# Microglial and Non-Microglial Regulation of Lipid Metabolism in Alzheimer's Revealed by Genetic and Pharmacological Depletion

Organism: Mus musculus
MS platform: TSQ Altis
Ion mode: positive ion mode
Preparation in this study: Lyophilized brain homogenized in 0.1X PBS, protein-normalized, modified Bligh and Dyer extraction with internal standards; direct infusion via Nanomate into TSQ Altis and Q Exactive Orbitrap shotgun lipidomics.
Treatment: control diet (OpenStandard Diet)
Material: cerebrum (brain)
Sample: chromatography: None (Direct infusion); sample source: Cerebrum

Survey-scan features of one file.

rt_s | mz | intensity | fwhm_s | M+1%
403 | 867.9 | 2.4e5 | 16 | -
404 | 947.8 | 3.2e5 | 9 | -
404 | 886.4 | 2.9e5 | 10 | -
404 | 940.6 | 2.6e5 | 219 | -
404 | 883.6 | 2.6e5 | 15 | -
405 | 712.5 | 8.5e5 | 6 | -
405 | 714.5 | 2.8e5 | 13 | -
405 | 944.7 | 2.7e5 | 219 | -
405 | 961.7 | 2.7e5 | 147 | -
405 | 921.7 | 2.6e5 | 147 | -
405 | 867.0 | 2.5e5 | 6 | -
405 | 942.3 | 2.5e5 | 162 | -
405 | 976.4 | 2.5e5 | 11 | -
405 | 953.8 | 2.5e5 | 14 | -
406 | 691.4 | 3.6e5 | 170 | -
406 | 890.7 | 2.7e5 | 168 | -
406 | 954.7 | 2.5e5 | 166 | -
406 | 937.4 | 2.4e5 | 140 | -
406 | 933.2 | 2.4e5 | 8 | -
406 | 687.9 | 3.4e5 | 19 | -
406 | 916.9 | 2.9e5 | 150 | 80
406 | 936.4 | 2.6e5 | 33 | -
406 | 912.0 | 2.5e5 | 10 | -
406 | 906.2 | 2.4e5 | 6 | -
406 | 979.6 | 2.4e5 | 18 | -
407 | 903.6 | 2.9e5 | 23 | -
407 | 895.8 | 2.9e5 | 10 | -
407 | 912.9 | 2.7e5 | 8 | -
407 | 629.3 | 2.6e5 | 10 | -
407 | 603.9 | 2.4e5 | 12 | -
408 | 888.6 | 3.2e5 | 172 | -
408 | 943.8 | 2.6e5 | 145 | -
408 | 974.1 | 2.4e5 | 10 | -
409 | 715.5 | 4.6e5 | 6 | -
409 | 716.6 | 4.2e5 | 156 | -
409 | 633.8 | 2.6e5 | 137 | -
409 | 950.4 | 2.6e5 | 25 | 73
410 | 925.6 | 2.9e5 | 153 | 89
410 | 729.2 | 2.7e5 | 13 | -
410 | 982.4 | 2.6e5 | 10 | 91
410 | 707.0 | 2.6e5 | 10 | -
410 | 936.7 | 2.4e5 | 136 | -
410 | 857.7 | 4.3e5 | 16 | -
410 | 669.4 | 4.0e5 | 374 | 65
410 | 902.2 | 3.1e5 | 17 | -
410 | 905.7 | 2.8e5 | 83 | -
410 | 689.8 | 2.4e5 | 20 | -
411 | 856.0 | 2.5e5 | 9 | -
411 | 890.1 | 2.5e5 | 20 | -
412 | 862.9 | 2.6e5 | 7 | -
412 | 885.1 | 2.6e5 | 143 | -
412 | 907.6 | 2.5e5 | 169 | -
413 | 933.8 | 2.8e5 | 22 | -
413 | 891.7 | 2.5e5 | 169 | -
413 | 932.4 | 2.4e5 | 11 | -
414 | 746.3 | 9.9e5 | 25 | -
414 | 999.4 | 2.4e5 | 12 | -
414 | 968.5 | 2.6e5 | 173 | -
414 | 963.6 | 2.5e5 | 36 | -
415 | 895.4 | 4.0e5 | 205 | -
415 | 858.8 | 3.2e5 | 137 | -
415 | 971.4 | 2.9e5 | 313 | -
415 | 883.4 | 2.7e5 | 145 | -
415 | 927.4 | 2.7e5 | 139 | -
416 | 748.9 | 7.9e5 | 7 | -
416 | 914.1 | 4.0e5 | 130 | -
416 | 690.4 | 3.0e5 | 132 | -
416 | 677.3 | 2.9e5 | 351 | -
416 | 939.5 | 2.7e5 | 5 | -
416 | 601.0 | 2.7e5 | 10 | -
416 | 975.1 | 2.6e5 | 8 | -
416 | 910.7 | 2.5e5 | 175 | -
416 | 975.8 | 2.5e5 | 174 | 86
417 | 746.7 | 1.3e6 | 194 | -
417 | 970.9 | 3.3e5 | 6 | -
417 | 728.9 | 2.5e5 | 131 | -
417 | 875.7 | 2.4e5 | 10 | -
417 | 924.4 | 2.4e5 | 141 | -
418 | 825.6 | 4.9e5 | 163 | -
418 | 865.6 | 3.8e5 | 184 | -
418 | 721.3 | 3.0e5 | 10 | -
418 | 911.8 | 2.6e5 | 169 | -
418 | 686.4 | 2.4e5 | 150 | -
418 | 868.5 | 3.3e5 | 192 | -
418 | 876.6 | 3.1e5 | 161 | -
418 | 719.6 | 2.9e5 | 221 | -
418 | 716.3 | 2.9e5 | 147 | -
418 | 881.6 | 2.6e5 | 356 | -
418 | 918.5 | 2.5e5 | 160 | -
418 | 934.7 | 2.5e5 | 151 | -
418 | 908.6 | 2.5e5 | 140 | -
418 | 962.9 | 2.4e5 | 157 | -
419 | 862.7 | 8.2e5 | 127 | 70
419 | 823.1 | 3.5e5 | 136 | -
420 | 730.6 | 7.7e5 | 345 | -
420 | 897.8 | 3.7e5 | 138 | -
420 | 901.6 | 2.9e5 | 146 | -
541 | 706.7 | 3.0e5 | 137 | -
541 | 895.8 | 2.9e5 | 145 | -
541 | 947.0 | 2.5e5 | 129 | -
541 | 978.6 | 2.4e5 | 137 | -
543 | 749.9 | 3.5e5 | 137 | -
543 | 361.2 | 3.3e5 | 60 | -
543 | 912.6 | 3.1e5 | 133 | -
543 | 439.2 | 2.7e5 | 60 | -
543 | 875.0 | 2.7e5 | 129 | -
543 | 889.7 | 2.7e5 | 172 | -
543 | 877.9 | 2.5e5 | 129 | -
543 | 905.9 | 2.5e5 | 127 | -
543 | 951.4 | 2.5e5 | 138 | 85
543 | 938.6 | 2.4e5 | 135 | 84
543 | 988.3 | 2.4e5 | 133 | -
544 | 363.2 | 4.0e6 | 60 | -
544 | 377.2 | 1.4e6 | 60 | -
544 | 717.6 | 3.7e5 | 141 | -
544 | 598.9 | 2.7e5 | 10 | -
545 | 941.7 | 2.5e5 | 147 | -
547 | 823.9 | 4.2e5 | 149 | -
547 | 902.8 | 2.8e5 | 318 | -
547 | 595.5 | 2.6e5 | 27 | -
548 | 366.2 | 6.8e5 | 60 | -
548 | 359.2 | 4.3e5 | 60 | -
548 | 375.1 | 3.5e5 | 60 | -
548 | 378.2 | 3.0e5 | 60 | -
548 | 991.7 | 2.7e5 | 141 | -
548 | 973.9 | 2.7e5 | 21 | -
548 | 879.6 | 2.7e5 | 159 | -
548 | 703.5 | 2.7e5 | 170 | -
548 | 545.2 | 2.4e5 | 31 | -
549 | 669.1 | 2.7e5 | 138 | -
549 | 875.3 | 2.4e5 | 16 | -
550 | 970.1 | 3.3e5 | 148 | -
550 | 369.1 | 3.0e5 | 60 | -
550 | 885.6 | 2.9e5 | 322 | -
550 | 947.5 | 2.4e5 | 148 | -
550 | 998.4 | 2.4e5 | 158 | -
552 | 750.7 | 8.1e5 | 14 | -
552 | 823.0 | 4.3e5 | 23 | -
552 | 880.4 | 2.4e5 | 142 | -
553 | 727.4 | 3.6e5 | 23 | -
553 | 729.6 | 3.5e5 | 178 | -
554 | 687.5 | 4.1e5 | 162 | -
556 | 432.2 | 2.8e5 | 60 | -
556 | 651.3 | 2.7e5 | 20 | -
556 | 828.0 | 2.5e5 | 14 | -
556 | 934.0 | 2.4e5 | 322 | -
558 | 822.3 | 6.9e5 | 10 | -
558 | 355.2 | 4.7e5 | 60 | -
558 | 451.1 | 3.3e5 | 60 | -
560 | 876.3 | 3.3e5 | 12 | -
560 | 852.4 | 3.1e5 | 21 | -
560 | 935.6 | 2.4e5 | 22 | -
560 | 873.3 | 2.4e5 | 9 | -
561 | 364.3 | 1.3e6 | 60 | -
561 | 421.2 | 7.5e5 | 60 | -
561 | 929.7 | 2.8e5 | 145 | -
561 | 890.9 | 2.5e5 | 10 | -
562 | 945.9 | 3.2e5 | 174 | -
562 | 643.4 | 3.0e5 | 154 | -
562 | 574.4 | 2.8e5 | 183 | -
562 | 993.1 | 2.6e5 | 158 | -
562 | 966.7 | 2.4e5 | 31 | -
562 | 477.2 | 2.4e5 | 60 | -
564 | 425.2 | 6.6e5 | 60 | 34
564 | 825.1 | 3.3e5 | 25 | -
564 | 452.2 | 2.8e5 | 60 | -
564 | 954.7 | 2.7e5 | 9 | 87
564 | 990.3 | 2.6e5 | 40 | -
564 | 910.5 | 2.5e5 | 35 | -
565 | 575.2 | 2.7e5 | 26 | -
565 | 357.1 | 2.5e5 | 60 | -
565 | 957.3 | 2.4e5 | 13 | -
566 | 748.8 | 7.4e5 | 12 | -
566 | 899.9 | 4.5e5 | 7 | -
566 | 732.1 | 4.3e5 | 16 | -
566 | 721.5 | 3.6e5 | 154 | -
566 | 409.2 | 2.9e5 | 60 | -
566 | 463.2 | 2.8e5 | 60 | -
566 | 572.3 | 2.6e5 | 9 | -
567 | 453.2 | 4.0e5 | 60 | 36
567 | 719.2 | 2.5e5 | 14 | -
567 | 886.5 | 2.4e5 | 25 | -
569 | 405.2 | 4.0e5 | 60 | -
569 | 744.2 | 3.5e5 | 13 | -
569 | 367.1 | 2.7e5 | 60 | -
570 | 691.6 | 3.2e5 | 161 | -
570 | 603.5 | 2.7e5 | 359 | -
570 | 467.2 | 2.5e5 | 47 | -
571 | 461.2 | 3.5e5 | 60 | -
573 | 706.5 | 3.9e5 | 34 | -
573 | 445.2 | 3.4e5 | 60 | -
573 | 879.7 | 2.7e5 | 30 | -
574 | 491.3 | 3.7e5 | 60 | -
574 | 690.9 | 3.0e5 | 20 | -
574 | 532.2 | 2.9e5 | 47 | -
574 | 941.7 | 2.9e5 | 25 | 91
574 | 601.3 | 2.7e5 | 21 | -
574 | 381.1 | 2.7e5 | 60 | -
574 | 968.7 | 2.5e5 | 20 | -
575 | 365.2 | 2.2e6 | 60 | -
575 | 878.9 | 2.9e5 | 7 | -
575 | 877.7 | 2.6e5 | 179 | -
575 | 917.7 | 2.5e5 | 176 | -
575 | 971.1 | 2.4e5 | 16 | -
577 | 750.5 | 8.7e5 | 18 | -
577 | 938.3 | 2.8e5 | 17 | -
577 | 716.7 | 2.8e5 | 16 | -
577 | 469.2 | 2.4e5 | 57 | -
578 | 746.3 | 9.2e5 | 168 | -
578 | 970.5 | 3.0e5 | 167 | -
578 | 876.8 | 2.7e5 | 8 | -
579 | 944.4 | 2.4e5 | 22 | -
580 | 595.3 | 3.1e5 | 182 | -
580 | 639.4 | 2.7e5 | 40 | 54
580 | 907.4 | 2.4e5 | 8 | -
580 | 615.5 | 2.4e5 | 146 | -
582 | 447.2 | 3.0e5 | 60 | -
582 | 972.5 | 2.8e5 | 318 | 89
582 | 904.5 | 2.5e5 | 16 | -
582 | 934.6 | 2.4e5 | 161 | -
583 | 750.4 | 8.4e5 | 187 | -
583 | 393.2 | 7.1e5 | 60 | -
583 | 717.7 | 3.6e5 | 157 | -
583 | 915.8 | 2.9e5 | 364 | -
583 | 383.1 | 2.4e5 | 60 | -
584 | 947.8 | 2.6e5 | 42 | 91
584 | 985.4 | 2.6e5 | 34 | -
584 | 943.6 | 2.5e5 | 162 | -
584 | 984.2 | 2.5e5 | 173 | -
584 | 974.5 | 2.5e5 | 176 | 91
586 | 895.8 | 3.0e5 | 18 | -
586 | 478.3 | 2.7e5 | 60 | -
587 | 373.1 | 2.6e5 | 60 | -
587 | 876.6 | 2.6e5 | 165 | -
588 | 689.3 | 3.5e5 | 395 | -
588 | 860.1 | 3.5e5 | 14 | -
588 | 990.7 | 2.7e5 | 17 | -
588 | 888.9 | 2.5e5 | 151 | -
590 | 898.0 | 3.0e5 | 144 | -
590 | 433.2 | 3.0e5 | 60 | -
590 | 925.7 | 2.5e5 | 155 | -
590 | 907.8 | 2.4e5 | 18 | -
592 | 858.6 | 3.5e5 | 172 | -
592 | 929.2 | 2.5e5 | 31 | -
592 | 982.5 | 2.4e5 | 155 | -
593 | 915.1 | 3.4e5 | 8 | -
593 | 929.8 | 2.8e5 | 197 | -
593 | 938.6 | 2.4e5 | 160 | -
595 | 822.4 | 7.0e5 | 138 | -
595 | 867.5 | 2.9e5 | 308 | -
595 | 969.0 | 2.6e5 | 131 | -
596 | 946.0 | 2.9e5 | 132 | -
596 | 910.8 | 2.7e5 | 150 | 85
596 | 912.7 | 2.7e5 | 179 | -
597 | 391.2 | 3.2e5 | 60 | -
597 | 690.5 | 2.9e5 | 157 | -
597 | 889.6 | 2.6e5 | 164 | -
597 | 575.2 | 2.5e5 | 139 | -
599 | 667.5 | 2.8e5 | 151 | -
599 | 407.2 | 2.7e5 | 60 | -
599 | 930.2 | 2.4e5 | 138 | -
599 | 924.7 | 2.4e5 | 174 | -
600 | 748.8 | 9.9e5 | 135 | 64
600 | 465.2 | 4.1e5 | 60 | -
600 | 906.4 | 2.7e5 | 155 | -
600 | 886.6 | 2.5e5 | 161 | -
600 | 913.3 | 2.5e5 | 139 | -
601 | 732.0 | 5.4e5 | 130 | -
601 | 687.3 | 4.3e5 | 134 | 62
722 | 895.0 | 3.1e5 | 141 | -
722 | 927.8 | 2.8e5 | 335 | -
722 | 728.7 | 2.8e5 | 127 | -
722 | 992.7 | 2.5e5 | 163 | -
722 | 593.3 | 2.5e5 | 134 | -
722 | 954.1 | 2.4e5 | 129 | -
723 | 946.9 | 2.8e5 | 162 | 81
724 | 718.8 | 2.8e5 | 136 | -
724 | 991.1 | 2.4e5 | 165 | -
727 | 915.4 | 2.4e5 | 10 | -
729 | 691.3 | 3.2e5 | 163 | -
730 | 751.1 | 4.6e5 | 7 | -
730 | 690.8 | 2.6e5 | 133 | -
731 | 864.3 | 2.8e5 | 9 | -
731 | 877.9 | 2.4e5 | 13 | -
732 | 868.3 | 2.4e5 | 13 | -
733 | 945.7 | 3.1e5 | 146 | -
734 | 688.9 | 2.5e5 | 17 | -
734 | 825.0 | 2.4e5 | 5 | -
734 | 911.5 | 2.4e5 | 156 | -
735 | 871.1 | 2.5e5 | 12 | -
737 | 872.9 | 2.8e5 | 7 | -
738 | 674.8 | 6.6e5 | 12 | -
738 | 688.1 | 3.1e5 | 6 | -
738 | 718.0 | 3.0e5 | 6 | -
738 | 716.3 | 2.5e5 | 9 | -
739 | 968.9 | 2.6e5 | 25 | -
740 | 599.2 | 3.2e5 | 230 | -
740 | 926.1 | 2.5e5 | 30 | -
741 | 856.6 | 4.1e5 | 183 | -
741 | 901.2 | 2.9e5 | 8 | -
741 | 861.1 | 2.7e5 | 12 | -
742 | 824.2 | 3.8e5 | 8 | -
742 | 880.3 | 2.5e5 | 33 | -
742 | 930.7 | 2.5e5 | 31 | -
743 | 862.2 | 2.6e5 | 16 | -
743 | 551.5 | 2.6e5 | 14 | -
743 | 943.5 | 2.4e5 | 25 | -
744 | 687.5 | 3.6e5 | 8 | -
744 | 719.5 | 2.9e5 | 147 | -
744 | 904.8 | 2.7e5 | 171 | -
744 | 883.6 | 2.7e5 | 14 | -
745 | 897.3 | 3.4e5 | 6 | -
745 | 936.7 | 2.5e5 | 33 | -
747 | 718.5 | 2.7e5 | 9 | -
747 | 667.5 | 2.6e5 | 22 | -
748 | 709.3 | 3.3e5 | 6 | -
750 | 987.0 | 2.4e5 | 13 | -
751 | 621.4 | 3.6e5 | 32 | -
751 | 716.7 | 3.0e5 | 154 | -
751 | 912.2 | 2.7e5 | 14 | -
751 | 908.6 | 2.6e5 | 23 | -
751 | 951.9 | 2.4e5 | 37 | -
751 | 994.4 | 2.4e5 | 20 | -
752 | 866.0 | 2.5e5 | 14 | -
753 | 748.8 | 7.2e5 | 27 | -
753 | 899.2 | 4.3e5 | 7 | -
753 | 704.7 | 3.1e5 | 9 | -
753 | 829.0 | 2.7e5 | 10 | -
753 | 992.1 | 2.4e5 | 36 | -
754 | 601.6 | 2.6e5 | 9 | -
755 | 687.0 | 2.5e5 | 9 | -
755 | 961.8 | 2.4e5 | 159 | -
756 | 730.6 | 7.2e5 | 40 | -
756 | 687.7 | 3.7e5 | 16 | -
756 | 704.0 | 2.4e5 | 7 | -
757 | 885.7 | 3.0e5 | 25 | -
757 | 991.3 | 2.4e5 | 40 | -
757 | 998.8 | 2.4e5 | 7 | -
760 | 875.4 | 2.5e5 | 11 | -
761 | 687.3 | 3.7e5 | 8 | -
761 | 688.8 | 3.0e5 | 14 | -
761 | 963.6 | 2.5e5 | 25 | -
762 | 908.3 | 2.5e5 | 14 | -
763 | 719.7 | 2.4e5 | 15 | -
764 | 847.7 | 4.2e5 | 7 | -
764 | 904.4 | 2.9e5 | 22 | -
765 | 876.3 | 2.7e5 | 15 | -
765 | 933.6 | 2.5e5 | 24 | -
766 | 637.3 | 2.5e5 | 229 | -
767 | 905.5 | 2.5e5 | 10 | -
767 | 886.0 | 2.4e5 | 12 | -
768 | 913.5 | 3.6e5 | 5 | -
768 | 901.9 | 2.9e5 | 18 | -
768 | 690.6 | 2.7e5 | 30 | -
769 | 860.3 | 3.7e5 | 11 | -
769 | 651.1 | 2.8e5 | 7 | -
771 | 707.3 | 3.7e5 | 7 | -
772 | 896.0 | 3.1e5 | 24 | -
773 | 623.8 | 2.7e5 | 6 | -
774 | 897.2 | 3.6e5 | 13 | -
